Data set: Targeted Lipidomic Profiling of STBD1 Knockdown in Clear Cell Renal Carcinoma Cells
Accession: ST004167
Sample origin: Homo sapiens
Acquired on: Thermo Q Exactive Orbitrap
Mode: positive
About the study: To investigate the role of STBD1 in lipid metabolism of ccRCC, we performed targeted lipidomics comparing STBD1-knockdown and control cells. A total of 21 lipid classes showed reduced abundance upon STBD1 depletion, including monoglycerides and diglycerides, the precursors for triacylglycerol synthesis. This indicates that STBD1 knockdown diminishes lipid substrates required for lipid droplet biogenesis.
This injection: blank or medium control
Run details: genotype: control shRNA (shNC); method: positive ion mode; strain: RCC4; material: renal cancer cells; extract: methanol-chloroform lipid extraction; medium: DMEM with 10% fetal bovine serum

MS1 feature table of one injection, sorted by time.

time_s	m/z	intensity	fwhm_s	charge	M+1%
573	1175.366	3.5e5	11	-	-
573	786.540	3.4e5	11	-	-
573	1568.662	2.6e5	5	-	-
575	1572.199	3.8e5	9	1	124
575	1188.373	3.2e5	8	2	162
575	1346.095	2.2e5	6	-	-
575	1555.652	1.7e5	8	-	-
575	1201.378	1.4e5	8	2	135
575	1209.862	1.2e5	8	-	-
576	1594.179	3.4e5	9	1	114
576	776.559	2.1e5	6	-	-
576	416.410	1.7e5	6	2	54
576	859.601	1.5e5	8	-	-
576	786.698	1.4e5	14	-	-
576	632.569	1.4e5	6	-	-
576	813.972	1.3e5	8	-	-
576	815.030	9.1e4	8	-	-
576	870.551	7.0e4	9	-	-
578	866.542	3.0e5	14	-	-
578	809.084	2.6e5	9	1	24
578	792.591	2.1e5	14	1	65
578	893.560	1.7e5	14	1	54
578	844.657	1.5e5	13	-	-
578	944.557	1.4e5	11	1	64
578	804.577	1.3e5	11	-	-
578	773.528	1.3e5	8	-	-
578	797.081	1.0e5	8	-	-
578	794.507	1.0e5	6	-	-
578	884.615	9.6e4	6	-	-
578	255.195	9.1e4	11	-	-
579	867.544	2.8e5	25	1	69
579	692.523	2.1e5	8	1	37
579	834.525	9.8e4	9	-	-
579	454.232	5.0e4	8	-	-
579	614.484	3.8e4	8	-	-
579	228.105	3.6e4	10	-	-
581	1537.184	9.7e4	6	-	-
581	619.566	7.2e4	8	-	-
583	710.593	2.0e5	6	1	45
583	820.584	1.7e5	11	1	61
583	1510.163	9.5e4	6	-	-
584	586.517	2.4e5	5	-	-
584	820.646	1.6e5	8	1	67
584	748.530	1.0e5	7	1	64
584	555.588	6.2e4	6	-	-
584	338.092	4.8e4	6	-	-
584	407.333	3.5e4	6	-	-
586	577.519	3.2e5	8	1	47
586	818.606	3.1e5	11	1	42
586	762.502	2.7e5	10	1	49
586	842.626	1.5e5	8	1	42
586	758.606	1.5e5	24	-	-
586	452.395	6.5e4	10	-	-
587	1548.096	1.2e5	13	1	113
587	688.528	1.0e5	11	-	-
587	1526.114	6.9e4	11	-	-
589	1575.114	9.7e4	11	1	71
589	817.797	8.1e4	11	-	-
589	350.266	7.3e4	13	-	-
589	264.195	6.7e4	13	-	-
589	226.180	4.7e4	27	-	-
589	344.227	4.2e4	16	-	-
591	726.463	4.0e5	9	1	50
591	790.531	3.9e5	9	1	60
591	1371.962	1.9e5	6	-	-
591	812.518	1.9e5	8	-	-
591	1440.895	1.8e5	6	1	82
591	1462.877	1.7e5	8	-	-
591	890.702	1.5e5	6	-	-
591	627.536	1.5e5	8	-	-
591	638.609	1.4e5	8	-	-
591	286.238	8.4e4	25	-	-
591	1530.147	7.1e4	9	-	-
591	283.227	6.9e4	21	-	-
591	283.175	6.9e4	14	-	-
591	777.605	6.6e4	37	-	-
592	856.506	2.0e5	11	-	-
592	1488.103	1.8e5	6	1	78
592	1510.081	1.2e5	9	1	129
592	1555.051	9.5e4	5	-	-
592	759.609	7.2e4	19	-	-
592	228.232	4.2e4	22	-	-
594	562.456	3.5e5	5	2	60
594	1263.831	3.2e5	8	1	75
594	799.787	1.3e5	11	-	-
594	630.619	7.9e4	9	-	-
595	1285.813	2.3e5	6	1	75
595	924.494	8.3e4	16	-	-
595	728.556	7.0e4	15	-	-
595	840.527	6.1e4	11	-	-
595	867.544	5.3e4	13	1	81
597	842.603	2.2e5	13	1	51
597	1237.816	1.3e5	6	-	-
597	884.615	4.1e4	10	-	-
597	356.279	2.2e4	34	-	-
598	559.518	2.0e5	8	-	-
598	638.657	1.9e5	6	1	54
598	578.491	1.5e5	6	-	-
598	1224.966	1.0e5	6	1	78
598	624.641	8.7e4	6	-	-
598	750.591	4.9e4	10	-	-
598	805.580	3.0e4	13	-	-
598	852.565	2.3e4	15	-	-
600	764.638	2.2e5	8	1	60
600	1488.892	7.2e4	6	-	-
600	430.914	3.0e4	15	-	-
600	690.544	2.7e4	11	-	-
600	438.197	2.7e4	15	-	-
600	300.253	2.3e4	27	-	-
600	225.148	2.0e4	23	-	-
602	956.498	4.8e4	6	-	-
602	515.553	4.7e4	6	-	-
602	488.395	4.4e4	13	-	-
602	612.574	4.3e4	6	-	-
602	855.545	2.2e4	10	-	-
602	272.970	2.0e4	21	-	-
602	220.169	2.0e4	21	-	-
603	820.523	3.0e5	8	1	46
603	754.728	1.1e5	10	1	54
603	812.554	9.0e4	13	1	39
603	888.510	8.7e4	8	-	-
603	834.560	5.8e4	10	1	49
603	425.197	5.5e4	59	-	-
603	473.265	3.8e4	48	-	-
603	878.482	3.5e4	6	-	-
603	882.493	3.1e4	6	-	-
603	781.645	2.8e4	11	-	-
603	253.180	2.5e4	34	-	-
603	206.190	2.5e4	37	-	-
603	422.303	2.3e4	40	-	-
603	292.227	2.3e4	23	-	-
603	424.897	2.1e4	21	-	-
603	469.393	2.0e4	16	-	-
605	814.623	2.6e5	13	1	16
605	864.572	1.6e5	15	1	41
605	727.547	1.0e5	8	-	-
605	421.401	1.0e5	6	-	-
605	902.587	7.6e4	10	1	42
605	816.587	6.2e4	16	-	-
605	748.528	5.1e4	11	-	-
605	536.166	4.1e4	32	-	-
605	802.577	2.1e4	8	-	-
605	860.577	2.1e4	15	-	-
606	838.633	2.7e5	16	1	56
606	640.624	1.3e5	6	1	47
606	538.593	7.7e4	8	-	-
606	605.635	7.2e4	6	-	-
606	854.541	4.0e4	10	-	-
606	770.511	3.9e4	6	-	-
606	881.561	3.9e4	15	-	-
606	932.558	2.1e4	15	-	-
608	822.599	3.2e5	15	1	55
608	730.620	2.1e5	7	1	60
608	508.582	1.1e5	7	-	-
608	890.587	8.8e4	11	1	40
608	880.556	2.4e4	10	-	-
608	225.185	2.4e4	32	-	-
608	258.098	1.8e4	10	-	-
608	218.920	1.8e4	11	-	-
608	239.225	1.7e4	16	-	-
610	574.518	3.0e5	7	1	32
610	534.525	1.4e5	7	1	34
610	663.495	1.1e5	7	1	46
610	1468.926	9.6e4	7	1	82
610	552.536	9.6e4	7	-	-
610	607.567	8.6e4	8	-	-
610	793.592	6.9e4	35	-	-
610	1490.907	6.8e4	11	1	96
610	828.632	4.2e4	8	-	-
610	861.618	4.0e4	29	-	-
610	878.548	3.9e4	11	-	-
610	251.164	1.8e4	13	-	-
611	633.582	3.0e5	10	1	42
611	915.594	1.2e5	8	1	39
611	910.639	7.6e4	10	1	39
611	893.612	7.3e4	10	1	54
611	715.719	7.1e4	7	-	-
611	937.577	5.6e4	8	-	-
611	843.579	2.6e4	18	-	-
611	870.636	2.0e4	10	-	-
611	380.337	1.8e4	13	-	-
613	540.536	2.1e5	8	1	36
613	562.518	1.4e5	8	-	-
613	810.559	1.3e5	15	1	48
613	758.543	1.1e5	11	1	38
613	848.654	9.6e4	16	1	52
613	820.586	6.5e4	8	1	56
613	234.222	2.6e4	31	-	-
613	891.530	2.1e4	8	-	-
613	254.248	2.0e4	15	-	-
615	800.561	2.6e5	6	1	50
615	822.540	1.2e5	10	-	-
615	804.593	9.7e4	6	-	-
615	1265.848	9.7e4	6	1	58
615	689.512	8.2e4	8	-	-
615	1287.830	6.7e4	8	-	-
615	756.585	2.6e4	6	-	-
615	774.055	2.5e4	10	-	-
615	325.237	2.2e4	13	-	-
615	707.542	2.1e4	13	-	-
615	557.446	2.0e4	13	-	-
616	836.576	2.8e5	13	1	46
616	784.560	2.3e5	16	-	-
616	904.563	7.6e4	11	1	38
616	826.545	7.1e4	15	1	69
616	452.483	4.9e4	10	-	-
616	1154.756	4.3e4	11	-	-
616	972.551	3.5e4	6	-	-
616	898.547	2.3e4	8	-	-
616	453.168	1.8e4	13	-	-
618	676.528	1.5e5	10	1	34
618	814.534	5.1e4	10	1	64
618	784.623	3.6e4	16	1	50
619	792.552	1.1e5	10	1	45
619	623.523	8.8e4	6	-	-
619	751.407	7.0e4	10	1	53
619	862.591	4.5e4	27	-	-
619	746.661	4.2e4	10	-	-
619	263.237	3.4e4	34	-	-
619	429.405	2.6e4	18	-	-
619	830.559	2.4e4	10	-	-
619	327.201	2.1e4	24	-	-
619	239.200	2.1e4	16	-	-
621	785.563	1.2e5	16	1	31
621	754.535	1.0e5	8	1	45
621	882.482	6.2e4	11	1	41
621	804.466	4.8e4	11	1	49
621	1492.107	4.6e4	8	-	-
621	776.517	4.6e4	8	-	-
621	299.222	3.6e4	45	-	-
621	536.577	2.9e4	27	-	-
621	270.243	2.6e4	42	-	-
621	591.536	2.4e4	8	-	-
621	307.190	2.1e4	18	-	-
621	644.495	2.0e4	27	-	-
623	818.604	2.8e5	13	1	49
623	823.641	2.5e5	24	1	34
623	1123.903	2.1e5	6	1	67
623	844.620	1.8e5	11	1	55
623	814.496	1.3e5	11	1	44
623	561.525	1.1e5	8	-	-
623	339.289	9.1e4	10	-	-
623	665.534	9.0e4	6	-	-
623	480.309	9.0e4	8	-	-
623	462.298	8.3e4	8	-	-
623	593.635	8.1e4	6	-	-
623	563.959	7.7e4	6	-	-
623	826.633	7.5e4	13	1	41
623	803.664	5.3e4	8	-	-
623	804.663	5.1e4	10	-	-
623	808.479	3.8e4	13	-	-
623	275.277	3.1e4	50	-	-
623	858.494	3.0e4	8	-	-
623	950.469	2.9e4	8	-	-
623	978.883	2.9e4	35	-	-
623	802.531	2.6e4	19	-	-
623	371.243	2.2e4	24	-	-
623	443.421	2.0e4	14	-	-
623	229.107	2.0e4	18	-	-
623	576.418	1.9e4	21	-	-
623	269.175	1.9e4	27	-	-
624	796.524	2.7e5	10	1	50
624	758.572	2.1e5	11	1	55
624	781.592	1.0e5	10	-	-
624	864.511	9.7e4	10	1	37
624	860.616	7.2e4	11	-	-
624	611.540	4.4e4	8	-	-
624	502.317	4.4e4	45	-	-
624	428.385	4.0e4	46	-	-
624	364.261	3.6e4	10	-	-
624	932.498	3.5e4	8	-	-
624	790.509	3.1e4	6	-	-
624	377.326	3.1e4	42	-	-
624	432.238	3.0e4	74	-	-
624	876.466	3.0e4	10	-	-
624	392.289	2.9e4	26	-	-
624	243.123	2.7e4	26	-	-
624	251.164	2.3e4	13	-	-
624	872.454	2.2e4	8	-	-
624	615.488	1.9e4	24	-	-
624	863.634	1.8e4	13	-	-
624	296.230	1.8e4	11	-	-
626	800.558	2.6e5	18	1	56
626	822.539	1.4e5	8	1	58
626	750.539	1.4e5	6	1	45
626	940.671	6.8e4	8	1	75
626	659.598	6.3e4	11	-	-
626	912.646	4.4e4	14	1	46
626	780.551	3.7e4	14	-	-
626	890.526	3.4e4	13	-	-
626	488.301	3.2e4	45	-	-
626	806.604	3.0e4	18	-	-
626	502.293	2.9e4	6	-	-
626	831.484	2.7e4	10	-	-
626	692.560	2.2e4	23	-	-
626	352.246	1.9e4	8	-	-
626	881.501	1.9e4	10	-	-
627	563.465	4.1e5	5	1	38
627	772.525	1.4e5	11	1	45
627	890.664	1.3e5	17	1	63
627	678.544	1.1e5	10	1	34
627	840.513	3.0e4	8	-	-
627	649.538	2.7e4	11	-	-
627	239.164	1.8e4	35	-	-
629	414.270	2.3e4	11	-	-
631	864.648	3.5e5	14	1	51
631	886.630	9.9e4	17	1	64
631	278.893	3.7e4	37	-	-
631	739.718	2.2e4	6	-	-
632	748.522	1.2e5	13	1	46
632	636.677	9.2e4	13	1	55
632	605.454	8.5e4	8	-	-
632	781.622	7.6e4	8	-	-
632	639.496	6.5e4	8	-	-
634	589.481	3.5e5	8	1	41
634	726.541	2.6e5	11	1	40
634	759.638	1.5e5	11	1	41
634	665.510	1.4e5	8	1	44
634	992.701	6.4e4	7	1	75
634	816.511	5.0e4	8	-	-
634	970.720	4.7e4	9	-	-
634	496.509	4.2e4	7	-	-
634	920.557	4.1e4	6	-	-
634	844.541	3.0e4	7	-	-
635	730.574	2.5e5	11	1	45
635	852.570	2.5e5	11	1	48
635	776.556	1.7e5	8	1	50
635	665.534	1.4e5	8	1	37
635	798.539	8.4e4	13	-	-
635	842.544	7.0e4	13	-	-
635	660.556	5.7e4	6	-	-
635	563.540	5.1e4	10	-	-
635	862.554	2.9e4	8	-	-
635	239.225	2.0e4	8	-	-
637	524.540	1.3e5	6	-	-
637	802.571	1.1e5	9	1	56
637	840.575	7.0e4	16	1	76
637	766.537	2.9e4	9	-	-
639	833.651	2.2e5	9	1	57
639	797.589	2.0e5	9	2	51
639	796.584	2.0e5	8	-	-
639	846.669	1.3e5	8	1	62
639	1576.225	1.1e5	9	1	102
639	1123.902	7.9e4	8	1	51
639	1082.550	6.1e4	14	-	-
639	1573.196	6.0e4	6	-	-
639	489.945	5.9e4	14	-	-
639	824.553	5.4e4	13	-	-
639	908.569	3.7e4	11	-	-
639	249.185	3.6e4	30	-	-
639	246.243	2.9e4	111	-	-
639	211.169	2.4e4	19	-	-
639	239.200	2.4e4	33	-	-
640	811.100	3.9e5	9	1	23
640	895.576	2.8e5	11	1	56
640	1598.209	2.7e5	8	1	110
640	770.569	2.4e5	8	1	46
640	946.574	2.1e5	14	1	41
640	562.455	2.0e5	9	2	59
640	1204.906	1.5e5	8	-	-
640	758.605	1.4e5	11	1	51
640	1014.560	8.1e4	11	1	78
640	1624.220	8.0e4	6	-	-
640	1205.407	7.7e4	6	-	-
640	1008.543	7.0e4	11	1	62
640	293.211	5.0e4	17	-	-
640	921.593	4.8e4	11	-	-
640	571.461	4.6e4	48	-	-
640	330.337	4.6e4	27	-	-
640	992.566	4.3e4	13	-	-
640	1324.674	4.2e4	9	-	-
640	848.614	4.0e4	16	-	-
640	262.180	3.5e4	13	-	-
640	265.180	3.4e4	29	-	-
640	344.228	3.2e4	45	-	-
640	674.655	2.9e4	32	-	-
640	245.138	2.4e4	53	-	-
642	1310.208	3.9e5	6	1	107
642	904.602	2.8e5	11	1	50
642	785.654	2.4e5	9	1	45
642	823.606	2.1e5	11	2	68
642	1185.044	1.6e5	6	1	86
642	659.695	1.2e5	5	-	-
642	582.583	1.1e5	6	-	-
642	807.635	1.1e5	9	1	47
642	1004.533	8.2e4	13	-	-
642	940.556	7.5e4	11	-	-
642	413.785	6.9e4	11	-	-
642	371.564	5.1e4	6	-	-
642	1072.521	5.0e4	11	-	-
642	972.590	4.5e4	8	-	-
642	628.500	4.0e4	49	-	-
642	953.534	3.1e4	9	-	-
642	888.569	3.0e4	17	-	-
642	221.153	2.4e4	56	-	-
642	207.174	2.3e4	24	-	-
643	438.467	1.4e5	8	1	31
643	894.572	9.7e4	13	-	-
643	620.598	8.7e4	6	-	-
643	936.544	7.9e4	14	1	71
